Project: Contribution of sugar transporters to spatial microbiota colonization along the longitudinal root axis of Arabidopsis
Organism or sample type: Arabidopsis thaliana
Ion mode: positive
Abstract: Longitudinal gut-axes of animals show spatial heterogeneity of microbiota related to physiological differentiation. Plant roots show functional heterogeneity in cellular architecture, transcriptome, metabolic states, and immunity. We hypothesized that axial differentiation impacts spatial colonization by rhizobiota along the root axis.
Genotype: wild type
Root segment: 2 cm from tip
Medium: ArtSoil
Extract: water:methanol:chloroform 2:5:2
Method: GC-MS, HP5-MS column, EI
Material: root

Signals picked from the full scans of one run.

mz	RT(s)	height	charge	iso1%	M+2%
160.085	788	3.7e3	-	-	-
185.081	788	3.2e3	-	-	-
151.051	788	2.9e3	-	-	-
230.121	788	2.6e3	-	-	-
81.038	788	2.4e3	-	-	-
144.057	788	2.3e3	-	-	-
170.082	788	2.3e3	-	-	-
114.044	788	1.9e3	-	-	-
154.060	788	7.6e3	-	-	-
116.059	788	6.5e3	-	-	-
143.062	788	5.5e3	-	-	-
150.062	788	5.2e3	-	-	-
153.056	788	3.4e3	-	-	-
175.068	788	3.2e3	-	-	-
63.025	788	3.2e3	-	-	-
113.045	788	2.7e3	-	-	-
119.039	788	2.6e3	-	-	-
62.017	788	2.3e3	-	-	-
148.181	788	2.1e3	-	-	-
115.053	788	2.1e3	-	-	-
74.019	788	4.5e3	-	-	-
218.252	789	2.0e3	-	-	-
174.121	789	3.1e3	-	-	-
129.057	790	2.7e3	-	-	-
133.046	793	2.4e3	-	-	-
89.045	793	3.9e3	-	-	-
302.138	794	3.7e3	1	26	-
146.086	794	2.1e3	-	-	-
392.192	794	5.0e3	1	37	15
103.012	794	1.8e3	-	-	-
295.096	795	1.0e4	1	24	-
279.064	795	3.8e3	-	-	-
103.015	795	2.5e3	-	-	-
296.096	795	2.6e3	-	-	-
78.025	796	1.1e4	-	-	-
207.045	797	2.0e3	-	-	-
133.046	797	2.6e3	-	-	-
217.085	797	6.3e3	-	-	-
205.116	797	3.4e3	-	-	-
394.204	797	2.3e3	1	34	-
133.049	798	3.0e3	-	-	-
117.039	798	3.4e3	-	-	-
150.060	798	2.2e3	-	-	-
101.046	798	4.6e3	-	-	-
117.077	798	1.1e4	-	-	-
116.070	798	5.4e3	-	-	-
161.107	798	2.7e3	-	-	-
103.017	798	2.3e3	-	-	-
150.063	800	2.2e3	-	-	-
349.184	802	5.0e3	1	30	15
129.078	802	8.3e3	-	-	-
259.130	802	5.8e3	1	24	-
159.091	802	3.1e3	1	21	-
203.101	802	2.0e3	-	-	-
153.098	802	2.2e3	-	-	-
186.109	803	8.4e3	-	-	-
100.026	803	6.7e3	-	-	-
188.102	803	5.4e3	-	-	-
99.042	803	4.8e3	-	-	-
270.140	803	2.8e3	-	-	-
101.053	803	2.6e3	-	-	-
155.060	803	2.5e3	-	-	-
198.062	803	2.1e3	-	-	-
257.112	803	2.0e3	-	-	-
189.095	803	1.1e4	1	23	-
341.144	803	9.1e3	1	30	16
157.072	803	4.8e3	-	-	-
84.032	803	2.7e3	-	-	-
229.114	803	2.0e3	-	-	-
103.011	803	2.0e3	-	-	-
307.171	803	5.4e3	-	-	-
319.171	803	4.4e3	-	-	-
430.204	803	3.5e3	1	27	-
394.201	803	4.9e3	-	-	-
218.110	803	4.8e3	-	-	-
143.062	803	2.5e3	-	-	-
395.202	803	2.5e3	-	-	-
305.154	803	2.4e3	-	-	-
257.116	803	2.3e3	-	-	-
511.246	803	2.1e3	1	53	31
205.117	804	9.5e3	-	-	-
117.042	804	6.6e3	-	-	-
219.109	804	2.8e3	-	-	-
393.195	804	2.6e3	-	-	-
315.118	805	7.6e3	1	29	13
445.169	805	6.0e3	1	36	21
370.138	805	4.5e3	1	28	-
211.011	805	4.1e3	1	14	-
101.047	805	3.5e3	-	-	-
387.161	805	3.1e3	1	32	-
314.109	805	2.3e3	-	-	-
241.063	805	2.2e3	-	-	-
328.125	805	1.8e3	-	-	-
373.110	805	2.2e3	-	-	-
392.192	806	6.5e3	-	-	-
276.129	806	2.5e3	-	-	-
90.077	806	5.1e3	-	-	-
274.156	806	4.6e3	-	-	-
303.159	806	4.1e3	-	-	-
102.049	806	2.4e3	-	-	-
70.026	806	2.3e3	-	-	-
128.058	806	1.3e4	-	-	-
84.048	806	1.2e4	-	-	-
132.039	806	1.1e4	-	-	-
115.050	806	1.1e4	-	-	-
140.067	806	1.1e4	-	-	-
112.063	806	1.1e4	-	-	-
61.014	806	1.1e4	-	-	-
272.149	806	1.0e4	-	-	-
227.148	806	9.2e3	-	-	-
205.121	806	8.0e3	-	-	-
216.099	806	7.7e3	-	-	-
126.079	806	7.0e3	-	-	-
115.078	806	6.6e3	-	-	-
146.094	806	6.0e3	-	-	-
228.138	806	5.2e3	-	-	-
174.115	806	4.8e3	-	-	-
98.047	806	4.5e3	-	-	-
60.032	806	4.5e3	-	-	-
86.048	806	4.1e3	-	-	-
213.099	806	4.1e3	-	-	-
211.118	806	4.0e3	-	-	-
275.144	806	3.9e3	-	-	-
214.090	806	3.7e3	-	-	-
91.061	806	3.3e3	-	-	-
248.153	806	3.2e3	-	-	-
202.116	806	3.1e3	-	-	-
162.119	806	3.1e3	-	-	-
183.099	806	2.6e3	-	-	-
160.082	806	2.5e3	-	-	-
186.081	806	2.5e3	-	-	-
190.098	806	2.4e3	-	-	-
200.100	806	2.2e3	-	-	-
118.056	806	2.1e3	-	-	-
72.042	806	1.1e4	-	-	-
167.071	806	3.8e3	-	-	-
141.072	806	3.7e3	-	-	-
85.050	806	3.5e3	-	-	-
171.094	806	3.0e3	-	-	-
308.973	806	2.3e3	-	-	-
154.081	806	2.1e3	-	-	-
186.085	806	2.1e3	-	-	-
206.119	806	1.8e3	-	-	-
87.055	806	1.8e3	-	-	-
150.059	807	8.3e3	-	-	-
119.038	807	3.3e3	-	-	-
105.025	807	2.1e3	-	-	-
220.096	807	1.1e4	-	-	-
221.095	807	1.1e4	1	27	15
103.061	807	7.7e3	-	-	-
331.161	807	7.5e3	-	-	-
151.047	807	6.0e3	-	-	-
319.155	807	5.9e3	1	35	-
207.044	807	5.6e3	1	21	25
89.046	807	5.5e3	-	-	-
215.102	807	5.3e3	-	-	-
99.034	807	4.0e3	-	-	-
111.041	807	3.8e3	-	-	-
103.018	807	3.7e3	-	-	-
177.083	807	3.7e3	-	-	-
332.168	807	3.2e3	-	-	-
270.125	807	2.4e3	-	-	-
241.105	807	2.0e3	-	-	-
333.164	807	1.9e3	-	-	-
125.049	807	1.9e3	-	-	-
143.060	807	1.4e4	-	-	-
345.154	807	1.1e4	-	-	-
117.043	807	9.2e3	-	-	-
317.158	807	9.2e3	-	-	-
163.071	807	9.2e3	-	-	-
318.163	807	8.3e3	-	-	-
255.100	807	6.6e3	-	-	-
134.044	807	6.5e3	-	-	-
127.031	807	5.7e3	-	-	-
435.209	807	5.4e3	1	47	25
360.176	807	5.2e3	-	-	-
81.038	807	4.9e3	-	-	-
171.087	807	3.3e3	-	-	-
119.003	807	2.9e3	-	-	-
454.230	807	2.4e3	-	-	-
361.180	807	2.3e3	-	-	-
253.029	807	6.7e3	1	27	18
183.059	807	3.1e3	-	-	-
359.142	807	2.4e3	-	-	-
242.124	807	2.4e3	-	-	-
75.108	809	4.8e3	-	-	-
189.088	810	4.9e3	-	-	-
333.153	810	3.9e3	-	-	-
133.045	810	3.9e3	-	-	-
277.160	810	2.1e3	1	29	-
307.170	810	2.6e3	-	-	-
349.151	810	3.1e3	1	32	17
257.120	813	2.2e3	-	-	-
134.051	813	4.4e3	-	-	-
193.078	813	4.3e3	-	-	-
150.058	813	4.1e3	-	-	-
110.027	813	2.5e3	-	-	-
217.113	813	1.1e4	-	-	-
201.141	813	8.1e3	1	16	-
129.045	813	8.1e3	-	-	-
310.120	813	6.6e3	1	27	-
104.030	813	6.3e3	-	-	-
204.110	813	6.0e3	-	-	-
140.037	813	6.0e3	-	-	-
152.091	813	4.8e3	-	-	-
83.088	813	4.5e3	1	13	-
133.042	813	4.4e3	-	-	-
91.058	813	3.2e3	-	-	-
111.086	813	3.1e3	-	-	-
81.074	813	3.1e3	-	-	-
67.057	813	2.9e3	-	-	-
178.057	813	2.9e3	-	-	-
207.110	813	2.5e3	-	-	-
177.081	813	2.5e3	-	-	-
192.072	813	2.4e3	-	-	-
107.090	813	2.4e3	-	-	-
89.041	813	2.4e3	-	-	-
225.142	813	2.3e3	-	-	-
185.106	813	2.2e3	-	-	-
205.111	813	2.0e3	-	-	-
157.081	813	2.0e3	-	-	-
149.164	813	1.9e3	-	-	-
135.042	814	3.9e3	-	-	-
117.073	814	2.9e3	-	-	-
171.090	814	2.6e3	-	-	-
124.095	814	2.6e3	-	-	-
93.074	814	2.5e3	-	-	-
151.055	814	2.3e3	-	-	-
118.048	814	2.2e3	-	-	-
119.041	814	2.1e3	-	-	-
189.093	814	2.1e3	-	-	-
117.041	814	6.6e3	-	-	-
126.028	814	3.4e3	-	-	-
247.132	814	2.1e3	-	-	-
312.124	814	1.8e3	-	-	-
300.088	814	1.9e3	-	-	-
299.087	815	6.1e3	1	26	-
133.048	815	2.7e3	-	-	-
276.105	817	2.2e3	-	-	-
217.096	817	6.2e3	-	-	-
292.149	817	4.5e3	-	-	-
150.063	818	2.4e3	-	-	-
257.117	818	2.4e3	-	-	-
117.039	819	1.8e3	-	-	-
204.110	820	3.5e3	-	-	-
257.116	821	1.9e3	-	-	-
334.221	823	3.7e3	1	33	14
128.094	823	2.7e3	-	-	-
191.103	823	2.5e3	-	-	-
244.165	823	1.9e3	-	-	-
392.192	824	3.0e3	1	38	-
302.139	824	2.8e3	1	33	-
217.088	825	7.6e3	-	-	-
126.023	825	3.3e3	-	-	-
189.087	825	3.4e3	1	24	-
357.153	825	2.1e3	-	-	-
372.179	825	2.5e3	-	-	-
255.135	825	1.8e3	-	-	-
221.096	826	4.2e3	-	-	-
281.066	826	3.0e3	-	-	-
342.034	826	1.8e3	-	-	-
429.110	826	1.1e4	1	47	32
355.087	826	5.4e3	1	39	-
341.035	826	5.3e3	-	-	-
299.086	828	2.7e3	-	-	-
357.131	828	1.9e3	1	37	19
218.101	828	2.0e3	-	-	-
217.092	829	8.2e3	-	-	-
193.041	829	2.7e3	1	12	-
218.110	831	3.6e3	-	-	-
189.087	831	4.9e3	-	-	-
117.038	831	2.8e3	-	-	-
103.010	831	2.4e3	-	-	-
105.025	831	2.3e3	-	-	-
75.108	832	4.5e3	-	-	-
333.150	832	8.2e3	1	32	-
292.148	832	5.5e3	1	31	-
117.076	832	4.5e3	-	-	-
190.091	833	2.2e3	-	-	-
129.079	833	1.2e4	-	-	-
133.053	833	1.1e4	-	-	-
231.100	833	9.7e3	1	25	14
72.043	833	5.3e3	-	-	-
151.050	833	3.5e3	-	-	-
215.078	833	3.4e3	-	-	-
132.044	833	3.1e3	-	-	-
171.021	833	2.2e3	-	-	-
133.022	833	1.3e4	-	-	-
285.076	833	1.2e4	-	-	-
67.022	833	1.2e4	1	8	-
303.141	833	8.6e3	1	32	-
143.059	833	8.0e3	-	-	-
229.119	833	7.3e3	1	27	-
301.107	833	6.2e3	1	29	-
185.068	833	6.0e3	-	-	-
150.060	833	5.8e3	-	-	-
207.044	833	5.6e3	1	24	16
319.171	833	5.3e3	1	28	-
213.040	833	4.9e3	1	16	-
437.192	833	4.4e3	1	37	23
163.104	833	3.8e3	-	-	-
99.032	833	3.4e3	-	-	-
115.062	833	3.2e3	-	-	-
141.046	833	3.0e3	-	-	-
421.193	833	2.8e3	1	36	-
286.076	833	2.8e3	-	-	-
287.065	833	2.6e3	1	26	-
111.015	833	2.5e3	-	-	-
115.010	833	2.0e3	-	-	-
201.070	833	1.9e3	-	-	-
245.114	833	3.1e3	-	-	-
331.131	833	3.0e3	1	31	-
157.071	833	2.5e3	-	-	-
156.090	833	2.3e3	-	-	-
105.036	834	3.3e3	-	-	-
193.080	835	2.1e3	-	-	-
204.110	837	4.0e3	-	-	-
160.122	837	2.2e3	-	-	-
285.238	837	1.4e4	1	24	-
129.044	837	8.8e3	-	-	-
258.237	837	6.0e3	1	25	-
133.049	838	3.1e3	-	-	-
132.054	838	2.0e3	-	-	-
145.076	838	2.0e3	-	-	-
174.120	838	3.6e3	-	-	-
217.107	838	9.6e3	-	-	-
118.080	839	2.0e3	-	-	-
191.102	839	2.8e3	-	-	-
117.077	839	4.7e3	-	-	-
305.157	839	2.3e3	-	-	-
150.063	840	2.4e3	-	-	-
333.154	840	5.5e3	1	29	19
292.148	840	5.0e3	-	-	-
191.103	841	1.8e3	-	-	-
117.039	843	2.0e3	-	-	-
316.118	844	9.8e3	1	20	-
173.074	844	4.2e3	-	-	-
89.046	844	4.2e3	1	12	-
172.105	844	2.6e3	-	-	-
379.194	848	2.2e3	-	-	-
221.095	849	2.9e3	-	-	-
288.122	849	4.1e3	-	-	-
150.061	849	3.8e3	-	-	-
143.059	849	8.7e3	1	18	-
130.061	849	5.6e3	-	-	-
159.054	849	4.7e3	-	-	-
288.125	849	4.1e3	-	-	-
257.111	849	3.5e3	-	-	-
230.104	849	3.5e3	-	-	-
214.103	849	3.2e3	-	-	-
184.052	849	2.4e3	-	-	-
102.043	849	2.2e3	-	-	-
85.048	849	2.1e3	-	-	-
234.107	849	2.1e3	-	-	-
158.055	849	1.3e4	-	-	-
117.043	849	1.3e4	1	13	15
217.112	849	1.2e4	-	-	-
101.045	849	7.6e3	-	-	-
189.087	849	6.7e3	-	-	-
103.061	849	6.5e3	-	-	-
113.047	849	6.5e3	-	-	-
176.048	849	6.4e3	-	-	-
247.116	849	6.3e3	-	-	-
232.097	849	5.2e3	-	-	-
191.100	849	5.1e3	-	-	-
204.109	849	5.1e3	-	-	-
264.121	849	4.3e3	-	-	-
72.043	849	4.0e3	-	-	-
257.113	849	4.0e3	-	-	-
156.067	849	3.9e3	-	-	-
163.072	849	3.8e3	-	-	-
99.032	849	3.5e3	-	-	-
132.045	849	3.5e3	-	-	-
244.124	849	3.1e3	-	-	-
422.169	849	2.7e3	1	38	19
229.112	849	2.6e3	-	-	-
406.172	849	2.5e3	-	-	-
347.167	849	2.5e3	1	37	-
145.073	849	2.4e3	-	-	-
151.050	849	2.4e3	-	-	-
378.176	849	2.3e3	-	-	-
256.097	849	2.2e3	-	-	-
233.099	849	2.1e3	-	-	-
190.090	849	2.0e3	-	-	-
69.072	849	2.0e3	-	-	-
215.107	849	1.9e3	-	-	-
172.104	850	4.3e3	-	-	-
218.107	850	3.7e3	-	-	-
205.114	850	3.1e3	-	-	-
272.124	850	3.0e3	-	-	-
188.101	850	2.3e3	-	-	-
200.079	850	2.0e3	-	-	-
83.023	850	1.8e3	-	-	-
304.126	850	1.8e3	-	-	-
103.012	850	2.1e3	-	-	-
110.028	850	2.1e3	-	-	-
115.010	850	1.8e3	-	-	-
217.115	850	1.2e4	-	-	-
361.184	850	2.3e3	-	-	-
308.181	852	2.8e3	-	-	-
